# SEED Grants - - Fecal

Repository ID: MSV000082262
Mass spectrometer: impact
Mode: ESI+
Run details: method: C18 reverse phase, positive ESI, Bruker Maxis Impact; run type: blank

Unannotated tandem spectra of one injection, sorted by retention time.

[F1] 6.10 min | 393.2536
over 25%	393.254
up to 25%	373.219 391.235 245.067 355.211 263.075 309.168 335.184 247.082 227.057 327.178 337.199 353.191 125.093

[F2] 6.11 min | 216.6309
over 25%	215.019 197.008 105.032 178.998
up to 25%	160.986 130.999 189.040 93.068 193.036 95.048 203.055 171.032 95.083 149.008

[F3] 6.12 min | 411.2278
over 25%	411.228
up to 25%	409.251 247.080 383.168 229.071 133.061 245.066 263.074 227.054 95.083 149.055 105.030 285.112 107.083

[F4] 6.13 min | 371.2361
over 25%	245.065 125.094 97.099 263.075 371.239 149.056 369.256 227.055 107.083 247.081 189.109 215.021 127.109
up to 25%	105.031

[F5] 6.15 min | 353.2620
over 25%	233.074 261.215 95.084 135.115 107.083 93.068 337.200 149.129 121.098 131.083 145.098 81.069 247.080 109.100

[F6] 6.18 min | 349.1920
over 25%	349.192 233.074 247.083
up to 25%	93.067 81.070 347.211 261.217 145.099 105.033 95.084 135.113 261.096 107.083 121.099

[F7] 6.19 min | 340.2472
over 25%	338.233 338.101 340.249 215.019 105.032 197.008
up to 25%	163.072 178.996 247.083 337.228 121.027 337.201 95.084 261.097

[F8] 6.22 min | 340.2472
over 25%	338.102 338.232 340.248 163.071 105.032 247.080
up to 25%	95.084 313.165 107.083 337.198 233.064 135.113 121.098 217.071

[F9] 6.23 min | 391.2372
over 25%	391.238
up to 25%	389.225 233.066 389.197 247.080 245.066 149.057 125.093 263.075 367.172 229.073 215.055 105.030 373.223

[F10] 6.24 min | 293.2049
over 25%	293.206 151.108
up to 25%	95.047 121.063 119.082 165.124 291.187 81.069 133.099 149.093 107.083 131.082 93.071 105.042

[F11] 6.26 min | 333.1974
over 25%	149.057 233.065 105.032 333.197 247.079 229.069 215.055
up to 25%	331.173 215.018 150.060 95.083 121.099 234.067 109.098

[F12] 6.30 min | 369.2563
over 25%	151.108 179.139 277.210 369.252 107.083 135.114 93.068 133.098 163.108 161.130 105.067
up to 25%	121.099 109.098 99.078

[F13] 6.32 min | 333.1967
over 25%	149.056 333.200 105.031
up to 25%	331.178 247.081 150.059 245.066 215.019 285.055 217.070 197.008 165.064 97.099 295.160

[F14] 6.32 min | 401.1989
over 25%	401.200 345.135
up to 25%	399.300 149.056 329.192 311.182 105.032 245.065 215.016 371.206 156.077 289.078 155.072 399.180

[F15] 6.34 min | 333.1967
over 25%	149.057 333.197 331.181 105.033
up to 25%	150.059 229.072 217.071 123.113 95.084 193.117 247.080 215.019 93.068 107.083

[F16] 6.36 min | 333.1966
over 25%	333.197 149.056 331.183
up to 25%	105.032 150.061 245.065 217.070 193.117 95.084 203.060 215.026 109.096 263.073 215.061

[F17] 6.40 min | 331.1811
over 25%	331.181 149.057
up to 25%	105.032 329.197 311.179 245.066 97.099 193.117 227.049 95.084 150.059 163.071 191.057 109.099

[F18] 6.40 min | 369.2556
over 25%	151.108 277.211 133.098 165.124 81.033
up to 25%	107.083 147.114 95.047 161.130 249.216 231.206 93.069 95.084 119.083

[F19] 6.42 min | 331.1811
over 25%	331.182 149.056 105.031
up to 25%	311.186 81.071 329.193 245.063 203.059 95.084 231.085 209.065 227.055 147.113 121.100

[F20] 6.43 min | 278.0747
over 25%	105.032 215.018 197.008 163.024 178.997 149.057 181.033
up to 25%	160.989 95.047 145.014 118.999 93.069 100.990 195.075

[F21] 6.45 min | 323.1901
over 25%	136.997
up to 25%	155.007 109.003 223.070 211.068 195.077 167.083

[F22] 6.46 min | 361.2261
over 25%	361.226
up to 25%	359.211 163.071 245.063 95.085 105.033 227.052 259.084 339.179 351.175 81.069 231.051 277.126 119.085

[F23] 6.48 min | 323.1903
over 25%	136.997
up to 25%	195.077 321.236 156.985 155.008 138.975 223.071 109.001 98.981 245.063 167.080 179.080 251.069 93.070

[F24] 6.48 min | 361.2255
over 25%	361.227
up to 25%	359.218 163.072 105.030 263.076 247.123 247.080 151.109 353.190 149.056 98.971 105.069 271.079 147.116

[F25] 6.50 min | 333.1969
over 25%	149.056 333.193 105.031
up to 25%	317.171 215.018 331.178 197.008 150.063 189.044 217.070 163.070 110.972 229.070 203.050

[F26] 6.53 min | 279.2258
over 25%	95.084 81.069 215.018 67.054 197.009 109.099 93.068 107.084
up to 25%	121.099 79.054 131.083 91.052 135.113 178.998

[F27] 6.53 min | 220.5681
over 25%	215.018 197.008 105.032 178.998
up to 25%	160.988 95.048 116.998 77.038 198.012 216.021 217.069 180.003 106.035 165.993

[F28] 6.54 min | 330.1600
over 25%	105.031 215.018 149.056 197.008 178.999 163.073
up to 25%	217.071 160.987 81.069 283.115 95.085 216.018 106.035 199.061

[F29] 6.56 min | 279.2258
over 25%	95.084 81.069 109.099 67.054
up to 25%	79.053 93.068 215.018 107.083 121.098 173.129 131.083 91.054 135.113 133.098

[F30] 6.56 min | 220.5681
over 25%	215.018 105.032 197.009 178.998
up to 25%	160.987 95.047 217.072 106.036 185.046 199.060 150.979 216.021 198.016 77.038

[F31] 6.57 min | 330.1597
over 25%	105.032 215.018 149.057 197.007 178.996 163.072
up to 25%	81.068 160.988 217.071 95.084 283.118 265.107 203.053 67.055

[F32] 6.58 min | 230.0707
over 25%	215.018 197.008 105.032 178.998
up to 25%	160.987 95.047 77.038 216.021 116.998

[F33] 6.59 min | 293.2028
over 25%	215.018 197.008 178.997
up to 25%	160.988 151.107 79.053 107.083 81.069 95.082 245.185 293.202 105.033 91.052 137.095

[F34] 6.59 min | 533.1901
over 25%	503.127 105.031 531.347 362.120 163.072 504.132
up to 25%	215.018 399.102 521.137 363.125 197.009 164.075 505.131 359.074

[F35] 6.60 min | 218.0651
over 25%	215.018 197.008 105.032 178.998
up to 25%	160.988 95.048 56.967 150.982 77.037 106.034 117.000 153.018 149.002 157.019

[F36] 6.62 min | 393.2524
over 25%	393.252 391.237
up to 25%	245.064 327.177 263.072 345.186 249.141 237.122 154.929 343.168 383.163 335.181 121.099 95.082

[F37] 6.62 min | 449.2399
over 25%	419.168 401.158 437.178 449.242
up to 25%	420.172 447.261 383.147 155.066 438.180 402.162 365.139 421.166 163.129 149.056

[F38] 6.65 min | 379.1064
over 25%	163.072 105.031
up to 25%	337.199 164.074 106.035 245.063 355.204 377.259 335.183 377.222 263.074 319.191 227.054 109.099

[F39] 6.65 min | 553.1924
over 25%	149.056 553.192
up to 25%	105.031 150.060 193.082 551.310 333.090

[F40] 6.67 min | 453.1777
over 25%	453.178
up to 25%	331.145 155.067 157.081 313.153 105.031 451.295 317.188 450.278 89.058 163.128 145.118 255.152 332.147

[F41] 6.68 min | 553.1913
over 25%	149.056 553.191
up to 25%	333.085 105.031 150.059 193.081

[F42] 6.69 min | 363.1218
over 25%	105.031 163.071 215.017
up to 25%	197.007 106.035 178.997 164.075 243.092 160.987 95.047 216.021

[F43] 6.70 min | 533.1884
over 25%	163.071 105.031 503.126 362.119 399.102 521.136 301.102 504.129
up to 25%	381.091 215.018 164.075 400.105 363.122 197.007

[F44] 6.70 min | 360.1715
over 25%	105.031 163.071
up to 25%	215.017 197.007 178.997 164.075 106.034 160.987

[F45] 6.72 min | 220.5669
over 25%	215.017 197.007 105.032 178.997
up to 25%	160.987 95.047 116.999 216.021 77.038 106.035 198.012

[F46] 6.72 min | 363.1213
over 25%	105.031 163.071 215.017
up to 25%	197.007 164.075 106.034 178.997 243.093 160.987 95.047

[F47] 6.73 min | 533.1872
over 25%	163.071 503.125 362.119 105.031 399.101 301.102 504.128 521.135
up to 25%	381.091 164.075 215.017 363.121 400.105 522.137

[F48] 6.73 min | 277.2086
over 25%	215.017 197.007 178.998 93.068 81.032 160.988
up to 25%	107.082 277.210 133.098 95.047 79.054 165.123 91.052 105.066

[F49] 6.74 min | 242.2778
over 25%	215.016 197.007 105.031 178.996
up to 25%	95.047 160.988 242.279 77.037 106.034 198.011 150.979 216.020 180.005 163.071

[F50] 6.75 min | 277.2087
over 25%	215.017 197.007 178.997 93.068
up to 25%	79.053 133.097 95.046 81.031 81.069 277.209 91.053 107.084 165.124 147.112

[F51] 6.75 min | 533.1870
over 25%	163.071 503.125 105.031 362.118 399.101 301.101 521.134 504.128
up to 25%	381.091 400.104 215.017 164.074 363.122 522.138

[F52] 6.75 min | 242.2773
over 25%	215.016 197.007 105.031 178.996
up to 25%	242.277 160.985 95.047 150.981 106.034 216.022 233.026 77.037 198.009 180.004

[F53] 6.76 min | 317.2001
over 25%	149.056 105.031
up to 25%	317.200 150.059 106.034

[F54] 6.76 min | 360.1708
over 25%	105.031 163.071
up to 25%	215.017 197.007 178.996 164.074 106.034 160.987

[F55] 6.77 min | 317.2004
over 25%	149.056 105.031
up to 25%	317.204 150.059 106.034

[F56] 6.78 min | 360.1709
over 25%	105.031 163.071
up to 25%	215.017 197.007 178.997 164.074 106.035 160.987

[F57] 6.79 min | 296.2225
over 25%	151.108 81.032 165.123 95.047 81.068 107.083 133.098 93.068 277.208 79.053 215.017 95.083 147.114 105.067

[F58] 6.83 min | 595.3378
over 25%	595.336 593.330 593.665
up to 25%	133.083 89.058 177.108 451.221 407.195 247.200 144.074 121.062 495.246 166.087 291.225

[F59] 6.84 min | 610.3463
over 25%	610.346 608.005 608.340
up to 25%	608.674 133.082 607.417 177.108 89.058 451.219 247.200 317.201 144.074 407.196 495.247

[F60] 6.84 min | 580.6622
over 25%	580.661 578.655 578.989
up to 25%	578.351 133.083 451.219 89.058 247.200 578.852 177.108 407.194 495.243 121.061 144.074

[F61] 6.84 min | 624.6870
over 25%	622.014 624.686 623.016
up to 25%	622.680 539.993 477.978 133.083 558.005

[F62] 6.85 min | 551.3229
over 25%	551.321 549.315 549.651
up to 25%	133.085 89.060 451.229 407.204 177.112 121.064 247.205 495.255 548.377 144.076 251.078

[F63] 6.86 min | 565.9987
over 25%	565.998 563.992 564.326
up to 25%	133.086 563.402 563.495 407.202 451.229 89.060 562.491 562.401 177.112 247.205 144.077

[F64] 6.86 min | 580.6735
over 25%	580.673 578.667 579.002
up to 25%	133.086 578.364 89.060 247.205 451.229 407.202 177.112 578.866 121.064 495.255 144.076

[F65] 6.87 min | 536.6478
over 25%	536.646 534.641 534.976
up to 25%	534.338 534.839 133.085 89.060 247.205 121.064 451.229 407.203 177.112 495.256 251.081

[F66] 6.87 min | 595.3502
over 25%	595.350 593.343
up to 25%	593.677 133.085 89.060 177.112 451.229 144.077 247.205 592.349 407.203 495.253 121.064 166.089

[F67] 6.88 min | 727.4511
over 25%	727.451
up to 25%	724.443 724.945 133.088 247.210 89.062 725.448 177.115 291.237 144.080 451.239 166.094 407.212 121.067

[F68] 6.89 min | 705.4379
over 25%	705.437
up to 25%	702.427 702.931 133.088 703.432 247.210 177.116 291.237 89.062 144.080 166.094 451.239 495.265 407.211

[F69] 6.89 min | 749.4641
over 25%	749.464
up to 25%	746.455 746.958 133.088 247.210 747.462 177.115 89.062 291.237 144.080 166.093 407.212 451.238 495.266

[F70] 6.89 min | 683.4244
over 25%	683.423
up to 25%	680.414 680.916 133.088 681.418 247.210 89.062 177.115 144.080 291.238 451.237 121.067 407.213 166.094

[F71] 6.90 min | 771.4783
over 25%	771.478
up to 25%	768.470 768.975 133.088 769.482 247.210 177.115 291.237 89.062 144.080 166.094 451.240 407.212 188.107

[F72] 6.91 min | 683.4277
over 25%	683.427
up to 25%	680.418 680.921 133.089 681.423 247.211 177.117 89.062 291.239 451.242 144.081 121.067 407.214 166.095

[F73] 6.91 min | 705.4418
over 25%	705.441
up to 25%	702.432 702.934 133.089 247.211 703.435 177.117 291.239 89.062 144.081 451.241 407.213 166.094 121.068

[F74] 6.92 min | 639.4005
over 25%	639.400
up to 25%	636.391 636.892 133.089 637.393 247.211 177.117 89.063 291.240 121.068 407.215 451.241 144.081 166.094

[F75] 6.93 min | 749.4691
over 25%	749.468
up to 25%	746.459 746.963 133.089 747.466 247.212 291.238 177.117 144.081 89.062 451.241 166.095 407.214 495.268

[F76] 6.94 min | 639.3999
over 25%	639.400
up to 25%	636.391 636.892 133.089 637.394 247.211 89.062 177.116 291.239 121.068 337.213 144.080 451.243 407.214

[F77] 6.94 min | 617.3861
over 25%	617.386
up to 25%	614.377 614.879 615.380 133.089 247.212 177.117 89.063 121.067 291.239 540.020 407.214 451.241 144.081

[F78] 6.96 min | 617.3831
over 25%	617.383
up to 25%	614.374 614.876 319.231 615.379 133.089 247.211 89.062 451.238 177.116 121.067 291.237 540.017 407.212

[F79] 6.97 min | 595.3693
over 25%	595.370
up to 25%	592.361 592.863 593.365 133.088 247.211 89.061 177.116 451.239 144.080 121.067 291.238 407.213 593.866

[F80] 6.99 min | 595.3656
over 25%	595.366
up to 25%	592.357 592.859 593.360 133.088 247.209 89.061 177.114 121.067 451.237 144.079 407.212 291.235 495.264

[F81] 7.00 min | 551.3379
over 25%	551.339
up to 25%	548.331 548.832 549.334 133.088 89.061 247.209 177.115 121.066 451.237 407.210 291.236 495.263 549.835

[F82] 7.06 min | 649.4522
over 25%	649.453
up to 25%	646.393 646.895 647.394 337.106 338.110 647.892 133.087 371.211 353.201 617.370

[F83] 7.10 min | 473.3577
over 25%	473.359
up to 25%	471.308

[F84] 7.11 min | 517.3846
over 25%	517.386
up to 25%	515.334 515.371 133.089 89.063 177.117

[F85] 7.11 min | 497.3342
over 25%	497.335
up to 25%	494.326 494.828 495.326 133.089 241.224 89.063 477.310 319.144 177.118 433.204 277.103 251.087 415.194

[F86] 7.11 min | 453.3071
over 25%	453.307 450.299
up to 25%	450.800 451.305 89.063 241.224 251.086 133.090 277.104 428.787 275.118 207.062 371.221 85.103

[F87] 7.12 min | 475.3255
over 25%	473.363 475.325
up to 25%	472.316 472.818

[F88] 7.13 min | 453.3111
over 25%	453.312 450.303
up to 25%	450.804 451.308 251.091 89.064 133.091 277.106 428.292 428.792 275.119 241.225 451.808 233.079

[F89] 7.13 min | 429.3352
over 25%	429.335
up to 25%	251.090 277.108 406.278 427.282 427.315 207.061 406.777 233.078

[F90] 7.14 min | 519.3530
over 25%	519.354 517.392
up to 25%	516.344 516.847 133.091

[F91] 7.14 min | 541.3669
over 25%	541.367
up to 25%	538.358 538.860 539.362 133.091 89.064 241.225 177.119 539.669 144.082 539.866 251.089 363.176
